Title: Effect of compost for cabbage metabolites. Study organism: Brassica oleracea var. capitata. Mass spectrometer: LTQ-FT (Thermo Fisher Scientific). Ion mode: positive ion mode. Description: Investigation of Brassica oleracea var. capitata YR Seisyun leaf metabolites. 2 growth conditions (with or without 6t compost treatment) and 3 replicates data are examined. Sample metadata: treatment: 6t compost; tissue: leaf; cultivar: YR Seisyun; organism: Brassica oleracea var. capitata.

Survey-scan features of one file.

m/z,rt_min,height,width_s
117.590,43.95,1.2e4,82
376.021,43.95,1.0e4,32
378.018,43.95,9.3e3,45
819.413,43.95,7.9e3,18
705.446,43.95,7.6e3,12
309.997,43.98,1.8e4,18
609.315,43.98,7.1e3,14
188.019,44.01,2.5e4,45
672.422,44.01,1.2e4,18
1495.778,44.05,1.8e4,35
727.329,44.05,9.9e3,117
1119.767,44.08,1.0e4,80
235.165,44.08,8.0e3,37
380.038,44.11,2.1e4,16
556.173,44.11,1.5e4,42
562.344,44.14,1.3e4,89
266.232,44.18,2.8e4,18
117.589,44.18,1.6e4,24
715.454,44.18,1.1e4,41
937.568,44.21,1.5e4,56
1139.694,44.21,1.1e4,22
1118.648,44.24,2.3e4,73
189.020,44.24,8.2e3,25
304.646,44.24,8.1e3,25
309.997,44.27,2.1e4,18
540.623,44.27,8.2e3,41
405.196,44.27,7.5e3,17
696.468,44.31,1.3e4,74
1134.745,44.31,1.1e4,10
463.130,44.34,2.9e4,37
915.605,44.34,1.2e4,8
266.232,44.37,2.6e4,14
718.547,44.37,1.9e4,48
561.842,44.37,1.6e4,107
377.047,44.37,9.6e3,23
540.929,44.37,7.7e3,23
938.535,44.40,1.0e4,31
540.957,44.40,1.0e4,14
726.390,44.40,8.4e3,10
955.588,44.40,7.7e3,15
561.827,44.40,7.5e3,15
782.570,44.43,2.3e4,113
738.508,44.43,1.4e4,15
376.021,44.43,1.2e4,23
818.915,44.43,1.2e4,25
338.341,44.47,1.4e4,25
496.257,44.47,1.4e4,27
1139.569,44.47,9.4e3,48
1103.702,44.50,4.0e4,925
541.281,44.50,3.0e4,79
189.018,44.50,2.1e4,50
1124.722,44.50,2.0e4,111
223.526,44.50,1.4e4,17
657.265,44.50,1.3e4,19
477.298,44.50,1.0e4,52
1123.532,44.50,8.8e3,17
117.591,44.50,7.0e3,13
613.458,44.53,4.6e4,68
775.520,44.53,2.5e4,50
188.017,44.53,2.1e4,46
1102.619,44.53,1.3e4,40
377.048,44.53,9.8e3,10
477.813,44.53,7.6e3,17
955.560,44.56,3.0e4,64
955.673,44.56,1.1e4,35
573.487,44.56,9.8e3,46
726.377,44.56,9.2e3,27
559.347,44.56,7.5e3,15
341.250,44.56,7.3e3,13
497.110,44.56,6.8e3,12
380.039,44.59,2.3e4,25
1279.709,44.59,1.7e4,71
705.449,44.59,1.6e4,75
306.747,44.59,9.6e3,35
1125.725,44.59,7.9e3,48
308.000,44.63,3.1e4,44
306.735,44.63,1.2e4,44
654.509,44.66,3.0e4,56
775.496,44.66,2.6e4,56
496.257,44.66,2.0e4,10
335.258,44.66,1.8e4,23
776.524,44.66,1.5e4,62
937.619,44.66,1.3e4,10
378.018,44.66,1.0e4,43
723.460,44.66,9.6e3,25
959.570,44.69,3.9e4,68
1132.739,44.69,3.7e4,293
613.472,44.69,2.9e4,46
266.232,44.69,2.9e4,17
327.271,44.69,2.2e4,21
613.504,44.69,2.0e4,66
614.461,44.69,1.5e4,56
1146.755,44.69,1.3e4,27
954.645,44.72,2.7e4,64
811.401,44.72,2.1e4,23
189.015,44.72,1.8e4,42
954.668,44.72,1.6e4,60
937.533,44.72,1.6e4,62
477.310,44.72,1.3e4,60
1134.745,44.72,1.2e4,29
306.737,44.72,1.0e4,35
304.645,44.72,8.2e3,21
381.035,44.75,4.1e4,8
306.742,44.75,1.7e4,66
477.292,44.75,1.6e4,60
623.379,44.75,1.6e4,14
306.747,44.75,9.1e3,27
613.494,44.79,3.9e4,66
188.019,44.79,2.6e4,39
1119.652,44.79,1.8e4,113
1118.764,44.79,1.5e4,54
655.512,44.79,1.3e4,50
378.018,44.79,1.2e4,12
235.174,44.79,1.1e4,50
235.186,44.79,9.6e3,68
235.165,44.79,8.2e3,39
1279.208,44.82,1.9e4,71
1121.732,44.82,1.8e4,58
955.648,44.82,1.7e4,52
338.341,44.82,1.1e4,10
389.111,44.82,9.8e3,40
376.051,44.82,6.7e3,12
595.472,44.85,2.1e4,93
777.543,44.85,2.1e4,56
658.416,44.85,2.0e4,10
775.556,44.85,1.1e4,25
775.570,44.85,6.7e3,48
327.271,44.88,1.6e4,14
1125.607,44.88,1.1e4,127
382.035,44.88,7.6e3,12
266.232,44.92,2.4e4,31
1278.705,44.92,1.7e4,40
975.543,44.92,1.4e4,47
757.526,44.92,1.3e4,50
629.193,44.92,1.2e4,60
738.509,44.92,8.1e3,21
376.021,44.95,1.5e4,39
188.022,44.95,1.2e4,10
783.574,44.95,9.3e3,37
381.035,44.98,4.0e4,52
707.481,44.98,1.2e4,33
345.282,44.98,1.1e4,25
893.524,44.98,1.0e4,15
954.509,44.98,9.6e3,50
253.086,44.98,9.1e3,17
959.509,44.98,8.8e3,12
378.018,44.98,7.1e3,8
308.000,45.01,2.9e4,39
463.130,45.01,2.5e4,115
933.635,45.01,9.2e3,12
726.344,45.01,8.6e3,21
779.541,45.04,1.4e4,13
697.481,45.04,1.1e4,13
117.591,45.04,7.8e3,33
1133.742,45.08,2.8e4,233
188.019,45.08,2.8e4,42
707.433,45.08,1.4e4,113
565.350,45.08,1.3e4,12
382.029,45.11,2.8e4,10
641.270,45.11,1.2e4,21
189.017,45.14,1.8e4,41
540.928,45.14,8.8e3,31
327.271,45.17,2.0e4,17
818.914,45.17,1.4e4,49
304.636,45.17,9.6e3,90
304.646,45.17,8.8e3,54
309.997,45.20,2.5e4,14
1105.669,45.20,1.5e4,10
391.284,45.20,1.0e4,27
1101.767,45.24,1.0e4,62
540.623,45.24,8.6e3,87
717.535,45.24,7.4e3,18
1142.657,45.27,1.0e4,68
338.342,45.27,9.4e3,18
1121.732,45.30,1.4e4,49
379.044,45.30,9.5e3,18
696.445,45.30,9.0e3,10
405.196,45.30,6.9e3,18
541.281,45.33,2.9e4,25
561.827,45.33,1.0e4,56
1315.737,45.33,8.8e3,27
382.038,45.33,8.5e3,16
611.262,45.33,7.7e3,16
833.500,45.37,1.3e4,18
117.590,45.37,1.0e4,63
405.447,45.37,7.3e3,19
810.938,45.40,9.7e3,29
266.232,45.43,2.5e4,25
327.271,45.43,2.4e4,12
376.022,45.43,1.7e4,41
380.041,45.43,1.6e4,33
733.464,45.43,1.2e4,52
304.646,45.43,7.6e3,27
189.018,45.46,1.6e4,43
725.439,45.50,9.7e3,43
596.392,45.53,2.1e4,69
580.369,45.53,1.7e4,78
378.018,45.53,1.3e4,33
629.193,45.53,1.3e4,56
1101.633,45.53,1.1e4,12
